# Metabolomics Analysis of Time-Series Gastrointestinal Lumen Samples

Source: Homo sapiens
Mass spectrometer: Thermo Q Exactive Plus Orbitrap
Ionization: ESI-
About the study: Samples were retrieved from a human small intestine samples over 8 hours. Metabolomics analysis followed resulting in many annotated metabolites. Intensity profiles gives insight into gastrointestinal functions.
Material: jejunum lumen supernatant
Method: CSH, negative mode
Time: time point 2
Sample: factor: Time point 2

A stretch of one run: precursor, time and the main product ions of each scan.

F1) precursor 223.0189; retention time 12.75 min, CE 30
• 99.005 | 4
• 141.015 | 100

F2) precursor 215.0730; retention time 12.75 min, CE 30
• 93.052 | 1
• 138.037 | 1
• 142.996 | 1
• 143.999 | 1
• 147.099 | 5
• 149.115 | 12
• 154.177 | 1
• 154.946 | 12
• 159.010 | 1
• 172.956 | 1
• 215.073 | 100

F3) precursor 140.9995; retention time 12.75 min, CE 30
• 71.378 | 78
• 86.411 | 85
• 94.926 | 80
• 100.218 | 99
• 113.041 | 100

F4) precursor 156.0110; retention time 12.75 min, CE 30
• 79.979 | 3
• 92.049 | 47
• 156.011 | 100

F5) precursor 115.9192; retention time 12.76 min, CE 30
• 84.696 | 2
• 99.924 | 30
• 115.919 | 100

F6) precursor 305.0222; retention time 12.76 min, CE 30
• 99.005 | 2
• 141.015 | 100
• 141.051 | 5

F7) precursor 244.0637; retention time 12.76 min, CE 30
• 100.932 | 21
• 115.919 | 88
• 158.974 | 24
• 162.865 | 6
• 166.032 | 8
• 184.042 | 100
• 203.003 | 9

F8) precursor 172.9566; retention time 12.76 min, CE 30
• 154.946 | 100
• 172.957 | 19

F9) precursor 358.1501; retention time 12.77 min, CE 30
• 135.051 | 5
• 184.042 | 100
• 198.056 | 30
• 298.129 | 50
• 304.217 | 9

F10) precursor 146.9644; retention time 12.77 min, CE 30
• 75.123 | 94
• 105.001 | 92
• 131.801 | 99
• 132.165 | 100

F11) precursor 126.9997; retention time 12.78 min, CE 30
• 75.752 | 66
• 111.600 | 100
• 124.747 | 76

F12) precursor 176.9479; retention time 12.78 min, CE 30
• 94.979 | 3
• 156.942 | 100
• 158.937 | 7
• 176.948 | 18

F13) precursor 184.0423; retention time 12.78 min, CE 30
• 76.968 | 4
• 92.868 | 2
• 166.032 | 11
• 182.026 | 2
• 184.042 | 100

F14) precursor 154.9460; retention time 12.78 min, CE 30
• 72.065 | 3
• 72.992 | 29
• 134.974 | 15
• 154.946 | 100

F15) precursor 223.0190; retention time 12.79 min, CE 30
• 141.015 | 100

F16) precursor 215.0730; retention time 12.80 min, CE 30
• 73.928 | 1
• 90.863 | 1
• 92.049 | 1
• 93.052 | 3
• 139.041 | 1
• 142.995 | 1
• 143.999 | 1
• 147.099 | 6
• 149.115 | 10
• 154.946 | 15
• 158.007 | 1
• 172.154 | 1
• 172.956 | 3
• 178.944 | 1
• 196.992 | 1
• 197.011 | 1
• 215.073 | 100

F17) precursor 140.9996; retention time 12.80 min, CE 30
• 77.592 | 100
• 82.671 | 86

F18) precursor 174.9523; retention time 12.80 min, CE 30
• 154.946 | 100
• 156.942 | 37
• 172.957 | 12
• 174.952 | 16

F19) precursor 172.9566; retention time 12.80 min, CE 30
• 76.969 | 2
• 154.946 | 100
• 172.957 | 22

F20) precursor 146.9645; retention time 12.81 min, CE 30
• 85.428 | 92
• 98.372 | 100

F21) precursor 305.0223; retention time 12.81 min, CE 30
• 116.971 | 3
• 128.081 | 2
• 141.015 | 100
• 141.052 | 3

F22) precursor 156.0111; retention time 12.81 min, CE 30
• 79.979 | 4
• 92.049 | 46
• 156.011 | 100

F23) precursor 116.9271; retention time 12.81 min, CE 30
• 72.235 | 1
• 91.490 | 1
• 99.924 | 29
• 116.926 | 100

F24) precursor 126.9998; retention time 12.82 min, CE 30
• 82.955 | 100

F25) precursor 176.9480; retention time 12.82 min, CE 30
• 156.942 | 100
• 158.938 | 7
• 176.948 | 17

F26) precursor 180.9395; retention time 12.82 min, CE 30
• 98.970 | 9
• 99.005 | 2
• 160.933 | 100
• 180.939 | 42

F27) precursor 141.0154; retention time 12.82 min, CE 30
• 74.524 | 83
• 138.098 | 100

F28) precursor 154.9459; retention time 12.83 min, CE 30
• 72.992 | 18
• 73.027 | 2
• 84.883 | 2
• 91.870 | 2
• 134.974 | 12
• 154.946 | 100

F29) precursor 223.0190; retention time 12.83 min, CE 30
• 141.015 | 100
• 200.706 | 3

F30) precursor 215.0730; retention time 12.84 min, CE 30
• 92.049 | 1
• 93.052 | 2
• 127.071 | 1
• 138.037 | 1
• 142.995 | 1
• 143.999 | 1
• 147.099 | 7
• 149.115 | 12
• 151.122 | 1
• 154.946 | 19
• 158.938 | 1
• 172.956 | 3
• 176.948 | 3
• 178.943 | 3
• 196.993 | 2
• 203.187 | 1
• 215.073 | 100

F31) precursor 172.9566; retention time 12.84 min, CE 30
• 76.969 | 2
• 154.946 | 100
• 172.956 | 20

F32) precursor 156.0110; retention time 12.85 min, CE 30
• 78.972 | 2
• 79.980 | 3
• 92.049 | 47
• 156.011 | 100

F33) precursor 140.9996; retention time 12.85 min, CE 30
• 134.173 | 100

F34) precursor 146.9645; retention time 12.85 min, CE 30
• 81.373 | 100
• 84.140 | 94
• 101.348 | 99
• 108.491 | 97

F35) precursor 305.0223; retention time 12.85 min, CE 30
• 72.408 | 3
• 77.313 | 3
• 141.016 | 100
• 153.574 | 3
• 160.239 | 4
• 222.932 | 4
• 247.460 | 3
• 295.535 | 3

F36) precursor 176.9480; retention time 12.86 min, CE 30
• 156.942 | 100
• 158.937 | 7
• 176.948 | 17

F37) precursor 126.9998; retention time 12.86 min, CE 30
• 94.123 | 100

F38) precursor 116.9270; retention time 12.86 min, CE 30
• 99.924 | 29
• 101.193 | 1
• 116.926 | 100

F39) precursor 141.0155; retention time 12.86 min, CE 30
• 70.171 | 93
• 85.360 | 87
• 89.743 | 83
• 104.909 | 87
• 115.976 | 100
• 118.289 | 81
• 123.332 | 80

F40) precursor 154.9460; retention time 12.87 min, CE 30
• 72.992 | 15
• 73.028 | 1
• 91.036 | 1
• 124.048 | 1
• 134.974 | 8
• 154.946 | 100

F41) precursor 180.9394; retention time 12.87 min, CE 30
• 98.970 | 9
• 160.933 | 100
• 180.939 | 44

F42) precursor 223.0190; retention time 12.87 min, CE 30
• 141.015 | 100
• 145.933 | 3

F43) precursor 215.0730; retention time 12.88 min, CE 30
• 75.070 | 1
• 92.049 | 1
• 93.052 | 2
• 138.037 | 1
• 143.999 | 1
• 147.100 | 5
• 149.115 | 10
• 149.823 | 1
• 154.946 | 22
• 158.937 | 1
• 159.010 | 1
• 172.957 | 3
• 176.947 | 3
• 178.944 | 5
• 185.847 | 1
• 191.041 | 1
• 196.993 | 2
• 215.073 | 100

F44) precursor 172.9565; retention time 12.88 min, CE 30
• 154.946 | 100
• 172.956 | 20

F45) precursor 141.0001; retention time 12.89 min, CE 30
• 84.461 | 100
• 86.961 | 99
• 88.680 | 100
• 124.144 | 92
• 125.319 | 94

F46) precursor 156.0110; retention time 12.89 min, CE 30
• 78.972 | 2
• 79.980 | 1
• 92.049 | 46
• 156.011 | 100

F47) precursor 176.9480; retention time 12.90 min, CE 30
• 156.942 | 100
• 158.937 | 8
• 176.948 | 19

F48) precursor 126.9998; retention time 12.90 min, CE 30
• 74.499 | 100
• 88.858 | 93
• 89.449 | 96

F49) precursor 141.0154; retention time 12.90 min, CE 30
• 98.860 | 95
• 99.539 | 81
• 103.551 | 79
• 107.975 | 88
• 110.646 | 100

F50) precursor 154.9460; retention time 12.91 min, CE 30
• 72.992 | 10
• 73.028 | 1
• 134.974 | 6
• 154.946 | 100

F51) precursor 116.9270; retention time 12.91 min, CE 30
• 99.924 | 25
• 116.927 | 100

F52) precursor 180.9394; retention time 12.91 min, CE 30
• 98.970 | 8
• 160.933 | 100
• 180.939 | 47

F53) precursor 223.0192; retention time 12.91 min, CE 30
• 84.041 | 4
• 116.971 | 5
• 141.015 | 100
• 141.053 | 5
• 203.187 | 4

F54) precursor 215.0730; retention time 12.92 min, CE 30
• 92.049 | 1
• 93.052 | 1
• 118.907 | 1
• 129.159 | 1
• 138.038 | 1
• 143.999 | 3
• 147.099 | 6
• 149.115 | 11
• 154.946 | 23
• 156.942 | 1
• 158.937 | 1
• 172.956 | 4
• 176.948 | 3
• 178.944 | 8
• 196.992 | 3
• 198.005 | 4
• 215.073 | 100

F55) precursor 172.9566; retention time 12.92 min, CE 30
• 154.946 | 100
• 172.956 | 20

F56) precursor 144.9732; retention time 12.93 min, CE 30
• 92.531 | 100
• 97.160 | 94

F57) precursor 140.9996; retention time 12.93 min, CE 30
• 85.406 | 100
• 109.189 | 95

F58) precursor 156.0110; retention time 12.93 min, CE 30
• 78.972 | 1
• 79.979 | 1
• 92.049 | 45
• 93.033 | 1
• 145.995 | 1
• 156.011 | 100

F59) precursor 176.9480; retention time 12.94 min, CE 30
• 156.942 | 100
• 158.937 | 7
• 176.948 | 18

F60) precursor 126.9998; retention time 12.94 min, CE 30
• 110.330 | 100

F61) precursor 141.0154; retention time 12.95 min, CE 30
• 70.093 | 98
• 106.360 | 100

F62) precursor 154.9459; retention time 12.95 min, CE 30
• 72.991 | 13
• 81.942 | 1
• 90.023 | 1
• 134.974 | 5
• 154.946 | 100

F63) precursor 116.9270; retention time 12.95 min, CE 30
• 90.058 | 1
• 99.924 | 27
• 116.927 | 100
